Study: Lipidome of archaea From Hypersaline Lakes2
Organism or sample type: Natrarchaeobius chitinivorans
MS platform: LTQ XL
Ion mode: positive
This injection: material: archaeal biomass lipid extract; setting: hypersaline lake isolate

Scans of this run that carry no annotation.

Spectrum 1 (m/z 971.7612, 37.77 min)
249.0935 17
803.7570 6
939.7713 44
953.2430 6
953.8555 100

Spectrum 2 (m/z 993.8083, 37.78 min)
271.0825 22
288.9986 3
527.6443 5
745.8771 17
746.9315 5
825.7800 27
826.8583 6
881.8774 17
882.9753 5
961.8721 30
962.8621 10
975.9312 19
977.0079 3
993.8107 100

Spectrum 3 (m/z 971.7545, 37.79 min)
249.1457 15
803.7058 4
939.8012 46
940.8494 12
953.7546 100
954.8709 33

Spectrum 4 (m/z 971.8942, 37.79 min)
249.0421 17
803.7668 3
939.7717 45
940.8398 13
953.7053 100
954.7339 25

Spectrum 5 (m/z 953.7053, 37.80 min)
217.0277 10
231.1241 18
249.0529 100
519.4624 6
529.3992 50
530.4055 10
571.5303 6
585.4655 50
586.5609 7
599.4539 49
603.3467 14
655.6630 30
656.6886 7
673.5126 14

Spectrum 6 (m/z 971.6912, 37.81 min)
249.1059 18
803.7480 3
939.7734 40
953.7979 100
954.8187 5

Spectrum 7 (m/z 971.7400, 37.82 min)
231.0954 4
249.1240 15
803.7747 5
939.8293 41
953.7863 100

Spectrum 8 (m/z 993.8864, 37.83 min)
271.1428 64
289.0264 9
527.5832 19
745.8234 43
746.9500 9
825.8154 84
826.8969 19
881.9214 46
883.0811 12
961.8683 100
962.9875 19
975.9047 46
976.9869 14
991.8864 9

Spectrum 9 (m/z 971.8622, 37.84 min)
249.1032 16
939.7563 44
940.8860 11
953.7682 100
954.8951 23

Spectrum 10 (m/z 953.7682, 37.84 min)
217.0956 6
231.0861 15
249.0292 100
449.4539 8
529.4149 48
530.3697 7
571.5223 7
585.5065 38
586.5361 5
599.5385 42
603.4912 8
655.5230 24
673.4775 11
723.6473 6

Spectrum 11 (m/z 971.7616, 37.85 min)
231.1658 3
249.1443 14
939.7951 53
953.7380 100
954.8501 7

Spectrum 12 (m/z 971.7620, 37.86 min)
249.0784 11
939.7984 45
953.7896 100

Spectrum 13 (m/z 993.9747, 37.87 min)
271.1564 70
288.9642 10
527.4775 21
745.8997 44
746.8914 21
825.8074 84
826.9489 28
881.8906 55
882.9880 18
961.9045 100
962.9667 31
975.9368 57
976.8702 8
991.8349 15

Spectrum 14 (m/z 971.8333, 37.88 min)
249.1237 16
939.7243 41
940.7891 12
953.6450 100
954.7197 22

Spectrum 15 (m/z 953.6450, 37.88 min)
217.0845 9
231.1359 13
249.0590 100
337.3388 24
435.3934 4
491.5045 4
519.5223 3
529.3818 44
571.4105 7
585.4672 44
599.5343 33
603.3348 17
655.5844 28
673.5364 13

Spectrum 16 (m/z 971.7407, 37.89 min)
249.0984 14
803.7867 5
939.7391 40
953.2192 6
953.9091 100

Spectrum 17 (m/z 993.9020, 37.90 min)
270.9864 63
289.1324 14
527.5220 12
643.4191 10
745.9080 50
825.8918 95
826.8288 25
881.8349 44
882.9390 14
961.7894 100
962.8718 28
975.9255 58
976.8975 14
992.0330 11

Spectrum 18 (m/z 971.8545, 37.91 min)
249.1121 16
939.8145 46
940.8870 10
953.7527 100
954.6909 28

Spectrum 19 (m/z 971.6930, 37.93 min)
230.9650 5
249.0406 17
803.8137 6
939.7198 65
953.2435 24
953.8508 100

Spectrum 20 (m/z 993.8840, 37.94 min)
271.1202 53
289.0612 12
527.5334 17
643.4474 16
713.6126 12
745.8810 52
825.8720 85
826.8984 18
881.9466 49
961.7819 100
962.8895 28
975.8598 57
977.0247 15
991.9313 14

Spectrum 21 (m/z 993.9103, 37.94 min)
271.0681 29
643.5753 6
713.6196 5
745.8244 17
746.9848 10
825.8268 30
826.8092 15
881.9832 17
882.8565 10
961.8770 31
962.8995 20
975.8911 21
976.8692 11
993.9160 100

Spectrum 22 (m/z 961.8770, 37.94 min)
257.0543 12
457.1116 1
457.7559 1
527.7418 4
528.4591 1
593.6823 1
607.6445 2
611.6558 1
745.9757 14
746.9212 6
808.9664 3
881.9426 1
959.8193 3
961.8694 100

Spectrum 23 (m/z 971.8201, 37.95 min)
249.1555 15
939.8297 43
940.8788 10
953.7897 100
954.7464 23

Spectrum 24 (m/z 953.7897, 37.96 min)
217.0474 5
231.0962 20
249.0607 100
357.3759 7
427.5164 10
529.3889 45
571.6139 9
585.5225 44
586.5641 6
599.4639 40
603.5223 12
655.5789 36
673.4877 18
723.5963 8

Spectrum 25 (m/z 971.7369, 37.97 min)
249.1097 19
803.8408 4
939.7997 48
953.6236 100
954.7557 6

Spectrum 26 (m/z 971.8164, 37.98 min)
249.1474 14
803.6496 4
939.7609 51
951.7471 4
953.7107 100

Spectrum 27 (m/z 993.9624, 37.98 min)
270.9990 82
643.5300 21
713.5953 20
745.9072 55
746.9321 30
825.9047 100
826.8533 43
881.9021 45
882.8493 29
961.7985 96
962.7974 55
975.8721 51
976.8257 29
991.9246 20

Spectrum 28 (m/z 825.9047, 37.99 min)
457.5606 6
728.6708 3
745.9166 100
746.8979 45
748.0942 10
808.9218 3
823.8406 20

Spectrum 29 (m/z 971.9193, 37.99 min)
249.0859 17
803.7329 3
939.8644 45
940.9221 11
953.7811 100
954.8187 35

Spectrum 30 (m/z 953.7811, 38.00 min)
231.1082 17
249.0236 100
407.5010 17
449.4527 7
519.5172 7
529.3754 43
571.4711 7
585.4774 46
586.4986 7
599.3523 34
600.3277 7
603.4778 12
655.4291 24
673.4251 12
